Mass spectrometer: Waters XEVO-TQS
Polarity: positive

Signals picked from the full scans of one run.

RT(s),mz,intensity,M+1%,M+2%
379,167.065,4.2e6,-,-
379,172.634,4.0e6,-,-
379,190.939,3.9e6,-,-
379,199.964,3.2e6,-,-
380,692.163,8.4e6,-,-
380,692.099,7.5e6,-,-
380,691.971,7.4e6,-,-
380,692.227,7.4e6,-,-
380,691.907,7.3e6,-,-
380,691.715,6.7e6,-,-
380,692.035,6.1e6,-,-
380,691.779,5.9e6,-,-
380,691.651,5.5e6,-,-
380,193.884,4.9e6,-,-
380,167.193,4.4e6,-,-
380,199.772,4.2e6,-,-
380,198.812,4.1e6,-,-
380,278.498,4.0e6,-,-
380,193.307,3.6e6,-,-
380,173.338,3.5e6,-,-
381,691.843,5.4e6,-,-
381,87.123,5.0e6,-,-
381,194.012,5.0e6,-,-
381,183.579,4.6e6,-,-
381,193.820,4.5e6,-,-
381,142.935,3.9e6,-,-
381,56.016,3.8e6,-,-
381,194.076,3.5e6,-,-
381,117.013,3.0e6,-,-
382,166.617,5.1e6,-,-
382,165.593,4.5e6,-,-
382,218.654,4.2e6,-,-
382,142.679,4.0e6,-,-
382,406.253,3.8e6,-,-
383,651.776,1.1e7,-,-
383,652.480,1.1e7,-,-
383,652.416,1.0e7,-,-
383,652.608,6.8e6,-,-
383,652.800,5.2e6,-,-
383,653.120,4.9e6,-,-
383,200.028,4.4e6,-,-
383,653.184,4.3e6,-,-
383,158.105,4.2e6,-,-
383,96.276,4.0e6,-,-
383,96.916,4.0e6,-,-
384,651.712,1.1e7,-,-
384,652.288,1.1e7,-,-
384,651.648,9.8e6,-,-
384,652.544,7.6e6,-,-
384,651.584,7.0e6,-,-
384,150.104,5.1e6,-,-
384,242.335,4.3e6,-,-
384,95.380,3.9e6,-,-
384,165.785,3.8e6,-,-
384,181.979,3.2e6,-,-
385,164.441,1.1e7,-,-
385,165.849,3.7e6,-,-
386,156.889,7.2e6,-,-
386,97.620,4.3e6,-,-
386,199.068,4.2e6,-,-
386,140.759,3.3e6,-,-
387,157.401,4.1e6,-,-
387,193.691,3.9e6,-,-
387,194.204,3.9e6,-,-
388,165.657,4.0e6,-,-
389,577.914,1.1e7,-,-
389,578.106,1.1e7,-,-
389,578.170,1.1e7,-,-
389,578.298,1.1e7,-,-
389,577.658,1.1e7,-,-
389,578.234,1.0e7,-,-
389,577.786,1.0e7,-,-
389,577.850,1.0e7,-,-
389,577.722,8.0e6,-,-
389,330.982,5.0e6,-,-
389,182.107,3.8e6,-,-
389,165.977,3.2e6,-,-
390,181.211,1.3e7,-,-
390,578.042,1.0e7,-,-
390,578.362,7.6e6,-,-
390,578.426,6.6e6,-,-
390,218.717,4.8e6,-,-
390,180.314,4.3e6,-,-
390,218.910,4.0e6,-,-
390,182.171,3.5e6,-,-
391,180.442,1.2e7,-,-
391,164.313,4.5e6,-,-
391,167.257,3.5e6,-,-
391,147.928,2.8e6,-,-
392,56.080,5.4e6,-,-
392,158.809,5.1e6,-,-
392,86.675,4.5e6,-,-
392,110.485,4.3e6,-,-
392,111.765,3.5e6,-,-
392,330.919,3.4e6,-,-
393,165.145,1.2e7,-,-
393,696.068,1.2e7,-,-
393,695.940,1.2e7,-,-
393,695.812,1.1e7,-,-
393,696.004,9.9e6,-,-
393,695.876,9.8e6,-,-
393,696.324,7.3e6,-,-
393,695.620,6.7e6,-,-
393,695.684,6.7e6,-,-
393,158.873,4.8e6,-,-
393,87.059,4.6e6,-,-
393,348.776,4.1e6,-,-
393,159.129,4.0e6,-,-
393,55.888,3.8e6,-,-
393,199.708,3.2e6,-,-
394,696.132,1.2e7,-,-
394,695.748,1.1e7,-,-
394,696.196,9.8e6,-,-
394,165.273,9.2e6,-,-
394,156.761,8.5e6,-,-
394,696.260,8.0e6,-,-
394,157.081,6.8e6,-,-
394,166.873,5.6e6,-,-
394,219.038,5.0e6,-,-
394,140.375,4.8e6,-,-
394,158.553,4.2e6,-,-
394,227.422,3.6e6,-,-
394,86.611,3.5e6,-,-
394,199.196,3.5e6,-,-
395,454.512,8.0e6,-,-
395,165.721,4.5e6,-,-
395,199.964,3.7e6,-,-
396,454.448,1.3e7,-,-
396,454.576,8.6e6,-,-
396,475.058,7.7e6,-,-
396,474.738,7.3e6,-,-
396,454.640,7.1e6,-,-
396,452.464,7.0e6,-,-
396,475.122,6.8e6,-,-
396,475.250,6.2e6,-,-
396,474.674,5.8e6,-,-
396,162.201,4.9e6,-,-
396,167.001,4.8e6,-,-
396,96.276,4.7e6,-,-
396,166.041,4.7e6,-,-
396,149.528,4.5e6,-,-
396,55.824,4.5e6,-,-
396,158.937,4.2e6,-,-
396,454.768,4.2e6,-,-
396,157.465,3.3e6,-,-
397,474.930,7.4e6,-,-
397,474.866,7.2e6,-,-
397,474.802,7.1e6,-,-
397,475.314,7.0e6,-,-
397,474.994,6.6e6,-,-
397,475.186,6.5e6,-,-
397,474.610,6.2e6,-,-
397,226.526,6.0e6,-,-
397,225.886,5.7e6,-,-
397,227.358,5.4e6,-,-
397,475.378,5.2e6,-,-
397,225.694,5.0e6,-,-
397,226.142,4.9e6,-,-
397,167.193,4.8e6,-,-
397,226.462,4.5e6,-,-
397,166.105,4.3e6,-,-
397,150.232,4.0e6,-,-
397,143.063,3.7e6,-,-
398,127.894,1.0e7,-,-
398,98.196,3.3e6,-,-
399,149.656,4.7e6,-,-
399,159.001,4.1e6,-,-
399,387.691,4.1e6,-,-
400,621.950,1.2e7,-,-
400,621.822,1.2e7,-,-
400,621.758,1.1e7,-,-
400,622.206,1.1e7,-,-
400,621.630,1.0e7,-,-
400,621.694,9.7e6,-,-
400,622.334,7.9e6,-,-
400,622.462,7.1e6,-,-
400,622.398,7.0e6,-,-
400,157.017,6.7e6,-,-
400,622.590,5.1e6,-,-
400,226.206,4.3e6,-,-
400,172.634,3.8e6,-,-
400,97.748,3.7e6,-,-
401,225.822,5.5e6,-,-
401,157.209,5.3e6,-,-
401,226.270,5.3e6,-,-
401,193.948,4.7e6,-,-
401,167.065,4.6e6,-,-
401,142.871,4.4e6,-,-
401,127.510,4.2e6,-,-
401,95.380,4.1e6,-,-
401,166.489,3.9e6,-,-
402,150.296,4.9e6,-,-
402,166.681,4.1e6,-,-
402,225.630,4.0e6,-,-
403,181.339,6.5e6,-,-
403,165.337,6.2e6,-,-
403,158.681,4.7e6,-,-
403,285.091,4.6e6,-,-
403,218.782,4.5e6,-,-
403,55.952,4.0e6,-,-
403,198.748,3.9e6,-,-
404,167.129,5.5e6,-,-
404,193.243,4.9e6,-,-
404,183.707,4.3e6,-,-
404,194.012,4.0e6,-,-
404,163.289,4.0e6,-,-
405,156.633,9.4e6,-,-
405,156.953,9.1e6,-,-
405,226.014,5.7e6,-,-
405,225.950,5.2e6,-,-
405,348.584,3.6e6,-,-
406,219.102,6.6e6,-,-
406,156.441,6.6e6,-,-
406,189.147,6.5e6,-,-
406,149.848,6.4e6,-,-
406,189.211,6.2e6,-,-
406,226.462,3.9e6,-,-
406,194.204,3.9e6,-,-
406,193.884,3.8e6,-,-
406,387.883,3.5e6,-,-
407,127.958,9.3e6,-,-
407,285.027,4.0e6,-,-
408,119.318,4.8e6,-,-
408,388.331,4.6e6,-,-
408,278.498,4.6e6,-,-
408,218.654,4.0e6,-,-
408,146.840,3.6e6,-,-
409,666.241,1.1e7,-,-
409,666.369,8.9e6,-,-
409,666.561,5.9e6,-,-
409,87.059,5.4e6,-,-
409,161.497,5.1e6,-,-
409,56.208,4.2e6,-,-
409,158.745,3.9e6,-,-
409,142.807,3.6e6,-,-
410,665.857,1.3e7,-,-
410,665.793,1.1e7,-,-
410,666.305,1.1e7,-,-
410,665.729,9.8e6,-,-
410,665.665,9.1e6,-,-
410,666.433,9.1e6,-,-
410,156.697,8.2e6,-,-
410,665.601,7.7e6,-,-
410,189.019,7.5e6,-,-
410,666.497,6.1e6,-,-
410,343.015,5.2e6,-,-
410,167.257,4.7e6,-,-
410,666.625,4.6e6,-,-
410,144.344,4.2e6,-,-
410,167.193,3.9e6,-,-
410,172.634,3.8e6,-,-
411,156.505,6.5e6,-,-
411,188.763,6.1e6,-,-
411,218.846,5.6e6,-,-
411,226.078,5.4e6,-,-
411,218.910,5.1e6,-,-
411,225.758,4.2e6,-,-
411,158.553,3.9e6,-,-
411,158.105,3.6e6,-,-
412,188.571,4.9e6,-,-
412,149.720,4.8e6,-,-
412,406.829,4.2e6,-,-
413,189.339,6.3e6,-,-
413,188.699,5.6e6,-,-
413,161.689,5.0e6,-,-
413,192.539,4.5e6,-,-
413,193.820,4.3e6,-,-
414,156.825,6.8e6,-,-
414,163.417,4.3e6,-,-
414,360.489,4.1e6,-,-
415,157.145,6.2e6,-,-
415,184.155,6.2e6,-,-
415,219.166,5.5e6,-,-
415,156.377,5.2e6,-,-
415,198.684,4.9e6,-,-
415,59.409,4.8e6,-,-
415,165.977,4.3e6,-,-
415,188.635,4.2e6,-,-
415,218.782,3.9e6,-,-
415,165.401,3.6e6,-,-
415,199.964,3.3e6,-,-
416,156.569,6.9e6,-,-
416,172.698,6.3e6,-,-
416,189.275,6.0e6,-,-
416,218.974,5.4e6,-,-
416,121.430,5.0e6,-,-
416,184.091,4.5e6,-,-
416,360.809,4.2e6,-,-
417,189.083,8.0e6,-,-
417,128.278,7.3e6,-,-
417,166.041,4.0e6,-,-
418,128.086,1.0e7,-,-
418,127.702,9.3e6,-,-
418,128.150,8.9e6,-,-
418,128.022,8.7e6,-,-
418,128.214,7.9e6,-,-
418,122.326,4.6e6,-,-
418,360.873,4.6e6,-,-
418,55.952,4.4e6,-,-
419,710.277,7.2e6,-,-
419,710.085,7.1e6,-,-
419,188.827,7.1e6,-,-
419,709.893,6.7e6,-,-
419,86.867,5.0e6,-,-
419,161.625,4.8e6,-,-
419,183.195,3.6e6,-,-
420,188.955,6.7e6,-,-
420,709.765,5.5e6,-,-
420,87.123,5.2e6,-,-
420,87.059,5.1e6,-,-
420,121.302,5.0e6,-,-
420,163.481,4.8e6,-,-
420,355.945,4.5e6,-,-
420,86.803,4.5e6,-,-
420,111.317,4.3e6,-,-
420,193.755,4.2e6,-,-
420,164.185,4.1e6,-,-
420,182.811,3.9e6,-,-
421,127.830,1.0e7,-,-
421,127.574,7.1e6,-,-
421,128.342,6.2e6,-,-
421,162.457,4.0e6,-,-
422,188.891,5.8e6,-,-
422,150.040,5.1e6,-,-
422,167.065,4.7e6,-,-
422,162.009,4.7e6,-,-
422,331.047,4.0e6,-,-
422,243.359,4.0e6,-,-
422,166.105,3.6e6,-,-
423,142.999,4.4e6,-,-
423,182.875,4.2e6,-,-
423,200.028,3.3e6,-,-
424,183.131,5.8e6,-,-
424,404.460,4.7e6,-,-
424,123.926,4.6e6,-,-
424,161.561,4.3e6,-,-
424,198.940,4.1e6,-,-
425,243.103,5.7e6,-,-
425,241.567,4.7e6,-,-
425,166.681,4.5e6,-,-
426,243.039,5.5e6,-,-
426,189.403,5.1e6,-,-
426,243.167,4.9e6,-,-
426,242.911,4.7e6,-,-
426,144.344,4.7e6,-,-
426,218.717,4.7e6,-,-
426,199.964,4.5e6,-,-
427,181.531,8.7e6,-,-
427,182.427,8.3e6,-,-
427,219.230,5.5e6,-,-
427,330.662,5.2e6,-,-
427,166.745,5.2e6,-,-
427,161.753,4.4e6,-,-
427,219.294,4.0e6,-,-
427,157.785,4.0e6,-,-
428,182.491,5.8e6,-,-
428,149.592,5.5e6,-,-
428,158.873,5.4e6,-,-
428,183.899,5.1e6,-,-
428,149.528,3.9e6,-,-
429,127.766,9.4e6,-,-
429,127.638,6.8e6,-,-
429,164.185,6.0e6,-,-
429,183.835,5.5e6,-,-
429,243.231,4.5e6,-,-
429,163.609,4.3e6,-,-
429,359.785,4.1e6,-,-
430,144.408,7.1e6,-,-
430,182.555,5.2e6,-,-
430,150.168,4.1e6,-,-
430,183.707,4.0e6,-,-
430,166.617,3.9e6,-,-
431,166.937,4.9e6,-,-
431,189.339,4.5e6,-,-
431,242.719,4.3e6,-,-
432,167.001,6.8e6,-,-
432,279.266,5.1e6,-,-
432,355.688,5.1e6,-,-
432,166.809,5.0e6,-,-
432,359.721,4.2e6,-,-
433,278.626,5.8e6,-,-
433,219.230,5.3e6,-,-
433,149.784,5.1e6,-,-
433,279.202,4.8e6,-,-
434,358.249,5.2e6,-,-
434,359.849,4.2e6,-,-
434,59.345,3.7e6,-,-
435,166.553,4.9e6,-,-
435,219.102,4.8e6,-,-
435,218.782,4.8e6,-,-
435,167.193,4.4e6,-,-
435,226.526,4.3e6,-,-
436,192.603,5.3e6,-,-
436,218.654,4.6e6,-,-
437,167.129,5.7e6,-,-
437,150.232,4.2e6,-,-
438,406.765,4.9e6,-,-
438,183.643,3.7e6,-,-
439,149.976,5.6e6,-,-
439,144.344,5.3e6,-,-
